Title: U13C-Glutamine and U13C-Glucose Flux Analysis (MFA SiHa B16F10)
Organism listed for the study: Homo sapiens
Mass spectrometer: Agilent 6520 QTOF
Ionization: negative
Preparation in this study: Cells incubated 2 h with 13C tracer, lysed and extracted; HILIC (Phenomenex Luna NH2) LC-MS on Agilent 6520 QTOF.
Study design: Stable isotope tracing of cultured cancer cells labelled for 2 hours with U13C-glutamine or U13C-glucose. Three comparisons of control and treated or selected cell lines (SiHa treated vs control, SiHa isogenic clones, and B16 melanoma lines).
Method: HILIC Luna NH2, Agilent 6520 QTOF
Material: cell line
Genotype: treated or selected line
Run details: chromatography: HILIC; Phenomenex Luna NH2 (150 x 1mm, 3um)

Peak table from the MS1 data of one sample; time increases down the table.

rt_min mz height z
19.47 374.859 1.5e3 -
19.47 533.812 1.1e3 -
19.49 193.053 1.1e3 -
19.49 236.865 1.0e3 -
19.50 271.100 1.5e3 -
19.50 265.005 1.1e3 -
19.50 330.997 1.1e3 -
19.52 249.021 1.5e3 -
19.54 243.064 1.5e3 -
19.54 473.291 1.1e3 -
19.54 157.124 1.1e3 -
19.55 535.806 1.8e3 -
19.55 339.899 1.1e3 -
19.55 366.886 1.0e3 -
19.57 248.971 1.7e3 -
19.57 196.998 1.5e3 -
19.57 350.852 1.1e3 -
19.59 176.982 2.2e3 -
19.59 192.955 1.6e3 -
19.59 382.963 1.0e3 -
19.60 345.014 2.5e3 -
19.60 220.887 1.3e3 -
19.62 345.011 2.5e3 -
19.65 339.899 1.1e3 -
19.67 358.880 1.4e3 -
19.67 177.033 1.2e3 -
19.67 408.829 1.2e3 -
19.69 514.947 1.1e3 -
19.70 196.907 2.9e3 -
19.70 259.922 2.2e3 -
19.72 233.044 2.1e3 -
19.72 255.235 1.1e3 -
19.72 461.286 1.1e3 -
19.74 364.890 1.9e3 -
19.74 230.859 1.4e3 -
19.74 265.008 1.1e3 -
19.75 288.910 2.4e3 1
19.75 374.855 1.8e3 -
19.75 168.965 1.4e3 -
19.75 193.049 1.3e3 -
19.77 348.859 1.6e3 -
19.79 260.922 1.7e3 -
19.80 192.949 1.7e3 -
19.80 264.009 1.5e3 -
19.80 261.127 1.2e3 -
19.80 452.827 1.1e3 -
19.82 248.973 2.0e3 -
19.82 254.958 2.0e3 -
19.84 177.034 1.4e3 -
19.84 442.018 1.2e3 -
19.85 275.107 1.6e3 -
19.85 314.879 1.5e3 -
19.85 447.035 1.3e3 -
19.89 307.080 3.0e3 -
19.90 254.962 2.0e3 -
19.90 252.870 1.1e3 -
19.94 447.030 1.3e3 -
19.95 188.907 1.5e3 -
19.95 230.862 1.3e3 -
19.95 350.855 1.2e3 -
19.95 461.294 1.2e3 -
19.99 208.072 1.7e3 -
19.99 366.887 1.1e3 -
20.00 254.958 2.0e3 -
20.00 416.869 1.6e3 -
20.00 311.090 1.3e3 -
20.00 520.843 1.1e3 -
20.02 314.889 1.4e3 -
20.04 186.974 3.1e3 -
20.04 208.935 2.8e3 -
20.04 459.310 1.1e3 -
20.05 192.953 1.5e3 -
20.07 259.920 2.2e3 -
20.07 348.858 1.8e3 -
20.07 314.883 1.6e3 -
20.07 271.881 1.6e3 -
20.07 356.994 1.3e3 -
20.07 368.806 1.1e3 -
20.07 356.845 1.1e3 -
20.07 276.932 1.1e3 -
20.09 272.880 3.1e3 -
20.09 288.913 2.3e3 -
20.09 310.090 1.8e3 -
20.09 175.958 1.3e3 -
20.09 554.813 1.1e3 -
20.10 270.932 3.3e3 -
20.10 176.931 2.6e3 -
20.10 196.994 1.6e3 -
20.10 285.095 1.2e3 -
20.10 330.995 1.2e3 -
20.12 330.897 2.2e3 -
20.12 230.863 1.5e3 -
20.14 413.872 2.2e3 -
20.14 188.904 1.7e3 -
20.15 492.800 1.4e3 -
20.17 413.825 2.4e3 -
20.17 348.853 1.6e3 -
20.17 350.856 1.1e3 -
20.19 271.098 1.7e3 -
20.19 308.838 1.6e3 -
20.19 447.272 1.0e3 -
20.20 265.010 1.0e3 -
20.22 249.019 1.3e3 -
20.22 252.871 1.1e3 -
20.24 260.920 1.9e3 -
20.24 705.993 1.2e3 -
20.24 211.079 1.1e3 -
20.25 248.870 2.1e3 -
20.25 276.880 1.5e3 -
20.25 177.033 1.3e3 -
20.25 596.795 1.1e3 -
20.27 216.918 1.1e3 -
20.29 233.044 2.0e3 -
20.29 256.960 1.3e3 -
20.29 230.860 1.0e3 -
20.30 373.865 1.2e3 -
20.32 413.852 2.4e3 -
20.32 596.787 1.2e3 -
20.32 630.790 1.1e3 -
20.32 390.819 1.1e3 -
20.34 379.909 1.2e3 -
20.34 655.789 1.0e3 -
20.35 168.965 1.4e3 -
20.37 332.880 1.3e3 -
20.37 473.289 1.1e3 -
20.37 657.790 1.1e3 -
20.39 309.087 2.4e3 -
20.39 195.034 2.2e3 -
20.39 492.796 1.5e3 1
20.40 177.036 1.4e3 -
20.42 314.880 1.7e3 -
20.42 285.097 1.7e3 -
20.42 295.890 1.7e3 -
20.42 317.891 1.3e3 -
20.44 595.780 1.5e3 -
20.44 168.963 1.3e3 -
20.44 551.804 1.2e3 -
20.45 330.900 2.5e3 -
20.45 491.802 1.9e3 -
20.49 408.826 1.5e3 -
20.49 150.946 1.5e3 -
20.49 461.289 1.2e3 -
20.49 639.784 1.2e3 -
20.50 350.855 1.3e3 -
20.50 693.731 1.3e3 -
20.50 478.832 1.1e3 -
20.52 257.927 3.3e3 -
20.52 550.768 2.0e3 -
20.52 314.886 1.9e3 -
20.52 516.801 1.3e3 -
20.54 138.938 3.1e3 -
20.54 94.983 1.3e3 -
20.54 230.864 1.3e3 -
20.55 459.307 1.2e3 -
20.55 390.965 1.1e3 -
20.57 288.912 2.0e3 -
20.57 254.959 1.8e3 -
20.57 198.956 1.4e3 -
20.57 657.793 1.3e3 -
20.57 390.813 1.1e3 -
20.59 285.048 2.0e3 -
20.59 449.290 1.9e3 -
20.59 208.071 1.5e3 -
20.59 249.019 1.4e3 -
20.59 196.993 1.3e3 -
20.59 447.276 1.3e3 -
20.59 630.795 1.2e3 -
20.59 235.923 1.2e3 -
20.59 475.307 1.1e3 -
20.60 264.006 1.6e3 -
20.60 348.855 1.5e3 -
20.60 613.784 1.3e3 -
20.62 186.975 3.0e3 -
20.62 332.877 1.4e3 -
20.62 345.016 1.3e3 -
20.62 271.098 1.3e3 -
20.62 265.006 1.2e3 -
20.64 514.947 1.6e3 -
20.65 595.787 1.8e3 -
20.67 248.973 1.4e3 -
20.67 356.848 1.1e3 -
20.69 516.809 1.3e3 -
20.72 348.861 1.5e3 -
20.72 657.788 1.5e3 -
20.72 379.907 1.4e3 -
20.72 519.923 1.4e3 -
20.72 271.095 1.1e3 -
20.75 402.011 1.8e3 -
20.79 481.978 2.8e3 -
20.79 271.880 1.4e3 -
20.80 150.941 1.4e3 -
20.80 551.816 1.3e3 -
20.80 630.793 1.3e3 -
20.80 216.918 1.2e3 -
20.80 390.816 1.1e3 -
20.82 158.924 1.1e3 -
20.84 272.883 3.2e3 -
20.84 408.821 1.4e3 -
20.84 198.952 1.2e3 -
20.85 275.109 1.2e3 -
